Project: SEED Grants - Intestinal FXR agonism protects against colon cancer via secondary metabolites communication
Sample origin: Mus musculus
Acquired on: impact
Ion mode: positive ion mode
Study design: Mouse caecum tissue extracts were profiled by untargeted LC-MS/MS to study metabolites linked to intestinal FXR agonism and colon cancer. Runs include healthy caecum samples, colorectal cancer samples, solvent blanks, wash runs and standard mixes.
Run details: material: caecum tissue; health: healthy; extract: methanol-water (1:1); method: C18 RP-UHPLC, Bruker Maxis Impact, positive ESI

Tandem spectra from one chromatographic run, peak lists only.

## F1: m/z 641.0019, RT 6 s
244.9754=17
246.0082=20
248.9574=16
289.9369=17
344.8866=15
414.9991=15
416.9575=16
433.8801=21
467.1081=23
486.7254=18
520.0039=17
521.1198=14
522.8753=14
528.8555=16
532.9318=17
562.0178=20
602.0193=100
603.0214=20

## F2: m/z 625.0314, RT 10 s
289.9428=1
331.9530=2
351.9622=2
393.9716=4
413.9771=2
415.9727=2
455.9886=2
475.9945=3
477.9883=7
478.9897=2
540.0052=13
541.0088=4
558.0150=5
622.0285=100
623.0314=31

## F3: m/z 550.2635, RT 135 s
190.0638=7
201.1162=6
215.1380=5
217.0702=13
218.0810=5
235.0827=95
236.0869=19
247.1159=5
287.0863=6
292.0970=5
293.1046=8
294.1221=17
302.1473=7
304.1055=100
305.1055=14
322.1167=64
323.1183=16
389.1895=20
407.2012=26
408.2037=7
409.1546=5
411.2010=5
417.1843=58
418.1906=14
419.2128=5
435.1987=23
436.2018=13
550.2598=26

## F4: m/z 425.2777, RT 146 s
100.0735=12
116.0705=24
125.0693=12
136.0733=13
137.0753=9
146.0876=8
147.0776=23
181.1047=9
181.1307=21
183.1518=13
192.0536=10
195.1555=15
196.1298=14
197.0925=9
197.1304=12
199.1053=10
211.1042=15
213.1238=100
213.1638=19
214.1241=16
215.1461=12
217.1202=21
227.1182=12
235.1154=9
243.0450=8
270.0857=10
294.1794=8
351.1760=8

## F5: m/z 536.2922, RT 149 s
110.0646=6
129.1005=7
141.1037=13
147.1159=15
155.0801=9
155.1203=17
173.1271=12
187.0727=9
200.1393=100
201.1250=17
209.0623=8
211.1082=10
212.1059=12
217.1013=6
218.1474=11
226.1180=6
228.1346=35
229.1193=7
230.1183=11
236.0581=6
282.1842=7
356.1829=6
361.8126=6
394.0161=6
400.1874=6
447.2546=6
474.2259=6
534.2779=9

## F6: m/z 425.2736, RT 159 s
86.0996=4
103.0549=5
116.0724=14
120.0779=10
136.0797=10
155.1168=10
157.0407=4
167.1174=5
167.1534=6
183.1128=11
183.1511=6
185.0341=4
195.1121=4
195.1465=12
197.1277=8
198.1095=4
211.1064=5
211.1438=6
212.0988=5
213.1245=100
213.1605=10
214.1272=16
231.0970=4
247.1106=4
251.1114=7
259.1003=4
266.1198=3
294.0628=4

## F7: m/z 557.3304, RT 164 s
88.0414=11
157.1003=9
175.0834=21
186.1236=13
187.1070=41
197.1323=13
200.1447=11
201.0978=9
201.1221=18
209.0921=10
212.1030=33
214.1554=10
215.1399=11
217.1150=20
226.1187=37
227.1032=36
243.1502=34
244.1557=10
270.1615=26
271.1659=10
288.1704=100
289.1718=9
298.1528=10
316.1647=11
343.1909=11
368.2085=10
426.2037=17
444.2212=30

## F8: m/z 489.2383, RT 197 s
102.0563=2
116.0686=1
120.0806=2
132.1029=1
136.0756=2
140.0702=12
141.0732=2
147.1142=1
159.0761=1
168.0635=6
183.1491=4
185.0939=41
186.0964=3
187.1121=1
199.1075=1
211.1077=1
223.1151=1
227.1085=2
229.1151=3
229.1546=100
230.1585=9
233.0950=7
239.0888=1
257.1045=1
261.0889=2
327.1548=1
348.1889=2
374.1680=1

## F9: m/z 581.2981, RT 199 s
112.0876=4
118.0860=7
120.0801=67
121.0841=6
157.1100=4
157.1338=4
159.0762=5
166.0858=4
187.0725=6
217.1190=6
225.1723=14
231.1092=4
256.1636=4
265.1547=24
266.1573=5
269.1587=8
270.1898=8
283.1601=11
296.2070=5
313.2355=9
314.1360=4
340.6710=6
368.1930=14
385.2194=100
386.2242=19
522.7667=5
555.3242=5
565.3085=6

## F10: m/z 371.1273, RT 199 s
91.0578=2
102.0764=1
104.0526=1
106.0672=5
107.0724=3
110.0707=2
120.0788=2
133.1006=2
136.0751=3
147.1175=1
148.0758=26
149.0794=5
166.0860=100
167.0915=9
182.0850=1
183.0896=2
186.0248=1
200.0372=5
203.0832=1
227.1027=1
228.0332=15
229.0366=2
231.1476=1
247.9309=2
271.0987=1
273.1627=3
291.1705=2
297.2160=1

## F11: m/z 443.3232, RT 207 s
86.0975=18
136.0736=6
159.0909=5
171.1490=5
180.1035=10
183.1142=5
185.1652=32
195.1509=5
196.1339=7
197.1336=6
199.1807=45
213.1580=6
218.0465=15
219.0539=7
227.1747=15
236.0576=16
254.0720=34
272.0810=24
298.2494=13
326.2437=8
341.1158=52
342.1185=20
359.1266=98
360.1312=19
361.1372=7
377.1372=100
378.1394=23
379.1269=6

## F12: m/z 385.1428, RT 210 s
98.0609=22
116.0698=16
120.0802=11
124.0761=4
126.0576=9
131.0879=4
136.0760=4
138.0890=4
156.1443=3
162.0991=3
167.0241=4
177.0557=3
178.1163=4
179.0906=3
180.1030=100
181.1071=8
181.1308=4
202.0790=4
208.0907=4
248.0856=3
255.1127=4
260.1279=21
261.1364=4
282.1207=4
301.1883=3
303.1729=4
305.0907=10
382.2438=4

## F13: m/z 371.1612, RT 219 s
91.0547=7
93.0465=7
102.0577=7
116.0724=7
119.0062=9
120.0822=10
127.0839=8
141.0659=7
159.0821=7
160.9895=6
167.0656=6
181.0469=7
187.0982=11
189.1289=9
203.0648=7
207.0828=8
213.1068=7
214.1389=10
215.1101=8
236.1187=9
241.0964=7
243.1383=8
255.1319=10
297.0896=7
301.1210=12
344.1714=12
353.1708=8
371.1602=100

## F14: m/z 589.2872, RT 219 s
86.0984=8
120.0819=9
136.0745=8
161.0129=7
169.1366=7
171.1140=7
201.1236=11
205.1479=7
209.1298=8
211.1402=7
213.1238=8
214.1188=9
215.1389=7
218.1180=35
227.1009=18
229.1170=7
233.1519=8
245.1376=10
246.1139=100
247.1143=21
259.1028=7
282.1785=9
343.1523=8
345.1817=18
410.3022=7
474.2171=10
490.1823=8
558.0217=12

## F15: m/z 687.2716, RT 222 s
120.0808=3
129.1021=3
180.1025=2
201.0991=4
213.1207=4
229.0990=2
244.1005=3
274.1927=4
275.1869=3
284.1245=3
297.1240=15
298.1321=5
303.1734=3
344.1766=2
345.1260=2
418.2281=3
438.2072=2
464.2187=100
465.2182=19
466.2304=6
480.2133=2
562.1883=4
563.1885=2
589.3011=56
590.3027=20
591.3180=4
622.0336=4
687.2805=6

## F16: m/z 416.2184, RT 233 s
120.0812=8
125.0809=9
126.0921=100
144.0839=9
148.0768=11
154.0856=87
155.0883=9
161.0913=8
189.0902=9
204.1056=9
213.0907=7
219.0650=10
225.1133=7
232.1026=8
235.1088=8
241.1504=13
242.1287=7
243.1092=8
247.1365=8
251.1831=7
263.0888=7
285.1646=9
289.1188=7
297.1544=7
313.1661=8
325.1708=8
362.2930=7
373.0842=8

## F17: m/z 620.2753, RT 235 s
217.1342=22
233.0954=5
245.1286=9
247.9350=3
261.0903=4
269.9345=6
289.9432=5
290.9286=6
291.9377=3
329.9539=3
331.9553=9
333.9522=5
351.9616=8
353.9563=5
373.9624=4
391.9774=3
393.9705=23
413.9764=15
415.9741=11
455.9855=25
457.9850=5
475.9938=22
477.9891=38
540.0063=100
541.0079=9
558.0162=33
559.0164=4
602.0220=3

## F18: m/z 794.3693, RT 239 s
155.0806=7
173.0925=9
180.0998=8
183.1219=7
212.1013=9
217.1339=7
226.1164=8
227.0970=7
243.1022=6
270.1080=17
303.1719=6
314.1740=7
323.1652=7
331.1597=6
354.2516=6
367.1610=100
367.2142=10
368.1682=27
369.1719=9
373.1670=9
376.1985=7
513.2512=6
539.1375=6
571.2751=6
610.2044=6
635.2835=7
653.7613=7
761.3546=6

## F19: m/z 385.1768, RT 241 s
107.0869=5
110.0710=8
119.0867=11
145.1008=9
169.0986=8
170.1396=6
172.1544=5
189.0928=8
211.1469=9
227.0815=5
227.1831=5
237.1622=8
241.1174=9
252.9278=5
255.1125=16
255.2182=6
256.1200=6
257.1101=7
271.0184=6
283.1080=8
287.1794=5
301.1587=14
305.1909=5
323.1497=8
325.1318=5
367.1659=9
372.1910=6
385.1763=100

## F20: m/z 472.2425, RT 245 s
116.0727=9
117.0792=9
139.0714=11
149.0092=7
167.0680=14
180.1009=100
181.1056=15
183.0778=13
189.1264=10
199.1831=12
227.1439=9
227.1765=10
229.1556=13
273.1147=7
299.1284=14
308.1369=12
311.0472=9
327.1525=8
328.1544=8
331.1906=9
345.1411=24
346.1516=10
347.1557=22
369.1679=10
406.9569=10
415.3239=9
456.2343=13
470.2397=8

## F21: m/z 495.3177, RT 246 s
116.0732=10
124.0463=5
126.1229=3
150.0662=6
154.1200=5
156.1365=10
159.0642=4
184.0751=12
184.1382=9
185.0781=3
190.0964=5
197.1000=4
197.1234=3
202.0852=16
203.0888=4
211.1451=3
213.1222=100
214.1241=10
255.2003=3
264.1059=3
286.2229=4
304.1564=3
319.2353=3
325.1945=4
369.1336=8
369.1930=4
477.2226=4
479.2341=4

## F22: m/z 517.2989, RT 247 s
104.1097=2
126.0229=6
161.1321=3
163.1112=5
180.0999=3
197.1298=2
199.1109=3
213.1225=3
224.1285=3
235.1070=11
277.1900=5
279.1707=3
293.1866=3
323.1907=5
337.2527=4
344.1563=4
351.2420=3
420.2471=26
421.2530=7
448.2514=4
448.3288=3
450.2692=3
462.2650=3
473.2992=3
489.3142=4
499.2246=2
515.3059=3
517.2988=100

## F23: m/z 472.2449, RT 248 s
112.0853=7
126.0902=9
139.1150=7
142.1169=7
159.1015=9
168.1394=10
180.1011=75
181.1057=16
181.1329=10
182.0987=12
183.1011=100
187.1137=10
196.1333=12
197.1336=7
281.1518=8
282.1616=7
283.1309=7
283.1843=8
285.1750=7
303.1669=12
322.1396=8
331.1638=8
340.1922=7
344.1811=9
345.1452=29
346.1451=14
347.1539=24
367.6506=7

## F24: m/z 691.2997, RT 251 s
116.0721=3
131.9758=4
159.0941=4
180.1018=100
181.1088=6
215.1411=8
249.1201=4
259.1062=4
262.1261=4
275.1397=20
301.1539=17
302.1542=6
303.1716=7
305.1790=9
322.1420=4
325.2193=4
327.1673=8
345.1810=9
349.1993=4
397.1818=4
399.1216=73
400.1245=21
401.1171=6
470.2644=65
471.2685=23
472.2634=4
622.0293=5
680.0468=5

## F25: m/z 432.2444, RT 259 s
109.0656=4
137.0597=4
137.1358=5
145.1019=5
161.1342=4
175.1490=6
176.1419=6
185.1342=5
189.1244=4
197.1329=7
202.1678=4
215.1425=4
217.1330=5
229.1559=8
236.1253=23
240.1052=18
268.0986=5
289.1898=31
290.1868=6
297.1357=6
304.1258=5
334.2151=5
335.1937=78
336.1932=16
395.2971=4
404.2530=6
430.3124=8
432.2463=100

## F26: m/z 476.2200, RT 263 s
89.0424=4
109.1317=4
116.0699=9
117.0372=100
118.0337=7
119.0348=6
130.0574=5
159.1161=6
164.0751=6
180.1072=11
186.0967=29
192.0674=5
213.1247=11
214.0905=48
223.1227=5
237.1676=5
245.1422=7
276.1745=4
311.1547=5
319.2386=5
328.2283=4
377.2750=6
395.2644=5
415.1971=7
456.3199=4
459.2382=5
459.3233=4
461.2808=4

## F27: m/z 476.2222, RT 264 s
116.0694=11
117.0381=100
118.0372=7
123.0704=7
136.0752=42
145.1028=11
170.1583=10
178.0684=6
183.0999=7
183.1258=6
185.1321=8
186.0916=19
191.1095=9
198.1541=9
209.1040=12
211.0892=6
214.0914=66
215.0894=10
219.1411=8
221.1408=6
241.0918=6
253.1567=9
267.1825=6
279.1379=11
280.2101=8
285.1601=9
299.1353=6
377.1653=11

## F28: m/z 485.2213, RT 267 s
152.0705=8
166.0878=9
180.1023=12
187.1489=5
194.0811=7
196.1101=5
197.1205=8
209.1287=10
227.1447=10
271.1439=19
299.2023=7
313.1487=5
330.1688=5
331.1655=32
332.1681=11
333.2189=9
351.2307=14
352.2331=10
353.2494=6
359.1596=100
360.1620=29
361.1702=5
369.2441=40
370.2469=12
371.2563=5
395.2912=7
413.3009=5
483.2249=5

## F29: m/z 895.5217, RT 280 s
161.1363=2
207.1386=1
213.1648=2
313.2110=2
325.2549=2
335.2349=4
336.2431=1
337.2514=3
343.2581=2
353.2478=21
354.2469=3
355.2639=100
356.2660=16
371.2576=32
372.2604=9
373.2735=84
374.2760=13
375.2777=2
387.2535=5
388.2496=2
389.2671=17
390.2725=4
391.2858=8
392.2810=2
405.2673=2
407.2797=10
408.2894=3
413.2682=2

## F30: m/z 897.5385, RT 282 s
159.1166=1
245.1576=2
259.1667=1
261.1851=1
313.2173=1
319.2418=1
337.2502=4
353.2468=4
355.2625=66
356.2667=18
357.2648=1
371.2580=4
373.2734=100
374.2768=23
375.2797=4
389.2678=2
391.2844=4
392.2821=1
407.2773=1
799.5657=1

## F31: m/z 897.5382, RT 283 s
195.1409=1
207.1341=1
231.1704=1
245.1529=2
247.1667=1
249.1838=1
259.1719=2
261.1840=3
313.2143=1
319.2431=1
337.2535=3
353.2435=1
355.2630=67
356.2654=15
357.2674=2
371.2556=1
372.2625=1
373.2731=100
374.2762=20
375.2853=2
389.2715=2
391.2874=4
799.5624=1

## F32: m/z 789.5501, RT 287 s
120.0815=3
135.1161=3
137.0629=3
213.1631=5
217.1218=3
253.1954=16
254.1988=6
279.2331=7
281.2252=3
299.2357=3
309.2201=4
327.2304=100
328.2349=21
329.2295=4
345.2444=48
346.2496=8
355.2630=11
356.2580=4
357.2397=8
363.2558=6
364.2631=3
371.2618=4
373.2775=7
374.2717=5
379.2136=2
381.2251=3
410.2868=4
419.2420=3

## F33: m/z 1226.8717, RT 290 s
159.1170=1
313.2154=1
319.2411=1
337.2524=6
338.2556=1
343.2622=2
355.2628=72
356.2661=20
357.2698=3
373.2732=100
374.2766=28
375.2797=4
391.2835=20
392.2869=5
409.2942=4
410.2982=1
817.5798=8
818.5845=5
819.5862=1

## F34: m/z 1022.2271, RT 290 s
159.1171=2
313.2167=2
319.2433=2
337.2533=8
338.2543=3
343.2623=2
345.2785=1
355.2628=96
356.2668=25
357.2696=4
373.2735=100
374.2765=28
375.2812=4
391.2838=13
392.2878=4
409.2939=2
817.5813=2
818.5844=1

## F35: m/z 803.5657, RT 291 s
159.1159=1
213.1277=1
213.1626=1
231.1385=2
247.1700=1
281.2263=2
305.2256=1
323.2365=7
324.2399=1
341.2471=100
342.2505=23
343.2541=2
355.2626=5
356.2660=2
359.2575=39
360.2608=8
361.2650=1
373.2731=3
374.2762=1
377.2679=4
412.3059=3
789.5493=1

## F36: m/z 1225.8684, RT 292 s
337.2520=6
338.2545=1
341.2486=2
355.2630=54
356.2658=14
357.2688=2
359.2580=2
373.2732=100
374.2767=23
375.2793=3
377.2665=1
389.2711=1
391.2830=15
392.2859=3
412.3071=2
817.5791=7
818.5850=2

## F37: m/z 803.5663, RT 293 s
147.1180=1
159.1157=1
189.1637=1
193.1228=1
213.1665=1
231.1387=2
279.2156=1
281.2268=2
305.2270=1
323.2370=7
324.2397=2
337.2517=2
341.2472=100
342.2510=23
343.2544=2
355.2643=14
356.2650=4
359.2580=32
360.2603=9
361.2322=2
361.2640=1
373.2751=8
374.2785=2
377.2702=2
391.2854=1
393.2227=2
395.2453=1

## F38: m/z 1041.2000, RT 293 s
337.2519=7
355.2623=91
356.2664=25
373.2735=86
374.2774=29
391.2850=7
431.2753=7
465.2536=8
614.4022=13
614.9022=8
623.4047=8
632.4108=100
632.9133=89
633.4125=37
633.9146=10
634.4143=7
801.4984=6
819.5089=20
820.5091=9
836.5554=22
837.0563=32
837.5518=20
838.0555=7
838.5303=8
855.5262=23
856.5309=13
873.5400=10
874.5415=7

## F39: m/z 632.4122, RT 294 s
159.1167=9
161.1322=4
173.1336=4
191.1428=4
195.1360=7
199.1466=4
319.2428=5
337.2529=13
355.2622=100
356.2638=23
373.2728=31
374.2727=8
411.2195=10
429.2291=29
430.2363=5
445.2283=8
447.2407=73
448.2465=23
449.2435=4
463.2414=6
465.2514=75
466.2574=20
467.2603=5
481.2490=5
483.2640=24
484.2668=7
623.4084=4
632.4099=10

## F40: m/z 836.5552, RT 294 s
159.1156=2
161.1333=2
337.2538=6
353.2502=2
355.2617=44
356.2668=13
357.2694=2
371.2581=2
372.2632=2
373.2743=24
374.2737=6
389.2678=4
391.2859=2
427.2425=5
429.2585=20
430.2657=5
431.2764=100
432.2786=12
447.2626=4
449.2868=4
465.2528=9
466.2597=2
483.2631=2
632.4086=11
632.9119=9
633.4117=3
819.5109=5
820.5106=3

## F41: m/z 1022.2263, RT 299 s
159.1163=3
319.2426=2
337.2521=9
338.2555=2
343.2637=2
345.2776=1
355.2628=73
356.2664=19
357.2701=2
373.2737=100
374.2770=27
375.2804=4
391.2837=65
392.2874=17
393.2900=2
817.5805=6
818.5842=3

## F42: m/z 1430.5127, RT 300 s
159.1169=1
337.2533=4
338.2562=1
343.2644=2
355.2632=42
356.2666=10
357.2709=2
373.2738=100
374.2768=24
375.2813=4
391.2841=89
392.2875=20
393.2909=4
799.5744=2
817.5814=25
818.5842=13
819.5884=4

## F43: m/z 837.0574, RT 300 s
337.2547=1
353.2482=1
355.2624=14
356.2670=5
371.2556=1
373.2738=13
374.2769=4
389.2705=1
391.2841=3
426.3208=2
429.2587=2
431.2766=100
432.2804=17
449.2881=5
450.2879=1
632.4110=25
632.9134=21
633.4154=9
633.9162=3
634.4140=2

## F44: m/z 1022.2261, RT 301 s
84.0821=14
112.0784=8
187.1036=8
337.2491=12
355.2642=95
356.2652=28
373.2732=100
374.2769=29
391.2816=42
392.2890=17
396.2760=11
502.7661=9
575.3510=11
585.2864=11
597.2836=11
611.3228=10
611.3753=11
613.2596=8
613.4078=10
632.4152=10
632.8895=9
639.9241=8
798.0162=9
851.9861=13
856.5182=9
897.1244=8
908.4163=8
938.0549=10

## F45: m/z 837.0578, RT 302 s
337.2504=2
355.2626=10
356.2679=3
373.2738=6
374.2757=2
391.2834=4
392.2874=1
426.3187=1
429.2620=9
430.2643=3
431.2761=100
432.2802=16
449.2859=6
450.2882=1
614.4013=1
614.9072=1
623.4066=1
632.4117=11
632.9136=9
633.4144=4
633.9151=2

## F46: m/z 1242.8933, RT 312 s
355.2629=19
356.2677=4
373.2735=100
374.2773=22
375.2822=3
391.2853=9
392.2866=2
409.2933=2
424.3090=1
426.3210=46
427.3246=10
428.3260=2
429.2592=1
431.2774=8
449.2887=2
781.5594=2
782.5624=1
799.5682=6
800.5761=3
817.5794=28
818.5859=15
819.5865=5
834.6061=2
839.5659=3

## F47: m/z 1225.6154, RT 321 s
129.1024=3
204.0870=3
209.1593=3
279.2332=5
303.1702=6
304.1760=2
325.1554=2
365.1400=12
405.1776=3
454.1985=5
506.1886=3
508.2084=9
509.2141=3
524.2053=3
587.2859=3
615.3149=4
616.3170=4
617.3274=3
631.2809=100
631.4701=2
632.2844=41
633.2890=40
634.2978=9
635.2952=4
765.0246=3
845.7480=2
1223.6058=22
1225.6128=45

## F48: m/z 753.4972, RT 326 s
109.1011=4
147.1189=4
149.1336=5
151.1504=4
161.1300=9
163.1136=3
163.1492=5
167.1070=4
173.1321=6
175.1485=6
181.1205=4
195.1402=5
207.1355=4
209.1554=4
217.1951=3
221.1535=8
243.2167=5
247.1691=7
259.2090=3
261.2224=4
275.2053=5
279.2316=53
280.2365=10
321.2569=4
339.2791=4
357.2791=100
358.2823=31
359.2887=4

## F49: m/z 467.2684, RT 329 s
95.0846=9
131.0840=8
139.0653=5
160.0836=5
164.1216=5
199.1480=8
220.0946=5
235.1339=5
241.1946=6
281.1252=5
309.2230=6
337.3548=5
367.3214=8
390.2669=5
413.2327=23
413.3041=19
414.3146=11
416.2348=8
422.2711=6
429.2251=9
431.2462=33
432.2619=9
432.3068=8
449.2533=60
450.2576=16
451.2667=7
465.2687=19
467.2661=100

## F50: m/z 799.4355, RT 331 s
104.0516=1
279.2314=2
289.1079=1
323.1926=1
328.2757=1
337.2520=2
355.2658=4
356.2711=3
369.2786=1
371.2646=1
373.2725=10
374.2842=3
383.1747=1
391.2052=2
391.2856=8
392.1670=1
392.2927=2
405.1653=7
406.1772=2
407.2008=1
409.1613=100
409.2284=3
409.3202=1
410.1641=27
411.1743=3
411.2476=8
413.2647=60
414.2768=3

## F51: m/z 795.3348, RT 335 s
89.0425=8
110.0773=16
113.0990=8
133.1034=8
170.1369=9
184.1510=8
213.1596=9
323.1962=8
339.2003=8
347.0872=7
353.2449=10
357.2040=10
358.3014=7
401.1900=13
401.2334=8
403.2178=8
405.1707=22
406.1899=12
409.1621=100
410.1734=30
413.2741=9
449.7289=7
468.2561=7
597.1883=7
600.8047=8
705.4447=7
758.4402=10
793.3627=8
